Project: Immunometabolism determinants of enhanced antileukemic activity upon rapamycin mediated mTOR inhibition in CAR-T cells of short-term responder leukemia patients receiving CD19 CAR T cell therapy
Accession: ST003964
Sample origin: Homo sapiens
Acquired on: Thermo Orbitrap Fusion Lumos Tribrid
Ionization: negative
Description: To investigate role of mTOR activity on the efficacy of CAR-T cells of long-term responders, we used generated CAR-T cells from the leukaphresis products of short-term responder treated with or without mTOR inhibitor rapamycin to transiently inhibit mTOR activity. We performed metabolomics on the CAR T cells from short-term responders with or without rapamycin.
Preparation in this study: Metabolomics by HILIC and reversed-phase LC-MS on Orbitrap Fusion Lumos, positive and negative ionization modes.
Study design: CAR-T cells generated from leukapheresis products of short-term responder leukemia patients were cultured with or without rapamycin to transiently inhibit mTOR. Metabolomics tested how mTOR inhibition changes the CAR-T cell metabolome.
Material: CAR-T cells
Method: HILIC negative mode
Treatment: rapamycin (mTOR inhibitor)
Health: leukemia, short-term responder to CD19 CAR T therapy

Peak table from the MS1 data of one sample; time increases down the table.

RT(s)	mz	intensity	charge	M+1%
6	202.9062	6.0e4	-	-
6	77.0546	5.9e4	-	-
6	217.8540	5.8e4	-	-
6	116.9217	4.9e4	-	-
7	160.9355	2.9e5	-	-
7	216.8537	2.4e5	-	-
7	96.9602	2.3e5	-	-
7	238.9129	6.1e4	-	-
7	283.9629	4.2e4	-	-
7	116.9329	2.2e5	-	-
7	118.9327	1.7e5	-	-
7	231.9785	1.6e5	-	-
7	240.9696	1.4e5	-	-
7	212.9109	6.8e4	-	-
7	117.9325	6.6e4	-	-
7	202.0262	5.8e4	-	-
7	116.9369	5.3e4	-	-
7	146.0459	5.3e4	-	-
7	260.9967	4.6e4	-	-
7	166.9837	4.4e4	-	-
8	201.0255	2.1e5	-	-
8	196.8949	1.0e5	-	-
8	161.9356	4.9e4	-	-
8	102.0098	3.5e5	-	-
8	174.9469	1.2e5	-	-
8	181.9473	1.1e5	-	-
8	314.9281	8.5e4	-	-
8	299.9578	6.7e4	-	-
9	95.0251	9.8e4	-	-
9	154.9907	5.7e4	-	-
9	219.9776	5.2e4	-	-
9	243.9313	2.5e5	-	-
9	178.9727	2.1e5	-	-
9	254.9610	1.1e5	-	-
9	116.0100	5.4e4	-	-
9	198.9833	4.1e4	-	-
10	303.9524	9.4e4	-	-
10	120.0568	6.5e4	-	-
11	99.0088	1.1e5	-	-
11	305.0820	9.5e4	-	-
11	88.0150	7.6e4	-	-
11	199.9414	6.3e4	-	-
12	232.9755	2.5e5	-	-
12	265.9289	7.6e4	-	-
12	116.9334	1.6e5	-	-
12	111.0088	9.0e4	-	-
12	288.0095	8.6e4	-	-
12	112.9825	5.0e4	-	-
12	109.0408	4.1e4	-	-
13	245.9438	1.2e5	-	-
13	268.9422	1.0e5	-	-
13	292.8914	5.7e4	-	-
13	192.9586	4.3e4	-	-
13	110.0248	5.3e4	-	-
13	128.9830	4.7e4	-	-
14	88.9881	9.3e4	-	-
14	127.0765	4.6e4	-	-
14	232.7639	4.3e4	-	-
15	244.4327	4.6e4	-	-
16	114.9205	6.4e4	-	-
16	173.9575	4.4e4	-	-
17	116.9180	4.3e4	-	-
17	213.0558	7.0e4	-	-
18	93.0095	3.1e5	-	-
18	139.8970	2.7e5	-	-
18	287.9794	2.2e5	-	-
18	113.9943	2.0e5	-	-
18	217.9604	1.0e5	-	-
18	124.0016	9.6e4	-	-
18	215.9601	8.3e4	-	-
18	144.0455	4.5e4	-	-
19	161.0456	4.2e4	-	-
20	129.0306	1.1e5	-	-
22	217.1082	4.7e4	-	-
23	140.0353	4.2e4	-	-
23	129.0557	3.9e5	-	-
23	292.9459	5.0e4	-	-
24	156.9985	8.7e4	-	-
24	114.9206	8.1e4	-	-
24	156.0052	6.0e4	-	-
24	328.1684	6.0e4	-	-
24	310.9021	4.9e4	-	-
24	126.9050	4.3e4	-	-
24	233.9243	4.3e4	-	-
25	288.0096	7.9e4	-	-
25	242.9947	6.1e4	-	-
26	232.9247	2.6e5	-	-
26	173.0042	8.3e4	-	-
26	112.9813	8.2e4	-	-
26	112.9826	7.9e4	-	-
26	94.9950	4.8e4	-	-
27	111.0201	9.1e4	-	-
27	139.0150	7.5e4	-	-
28	114.9204	6.1e4	-	-
28	221.8005	5.3e4	-	-
28	120.0203	4.9e4	-	-
28	213.0768	4.5e4	-	-
30	287.9698	5.4e4	-	-
30	112.0405	5.1e4	-	-
30	405.2681	4.8e4	-	-
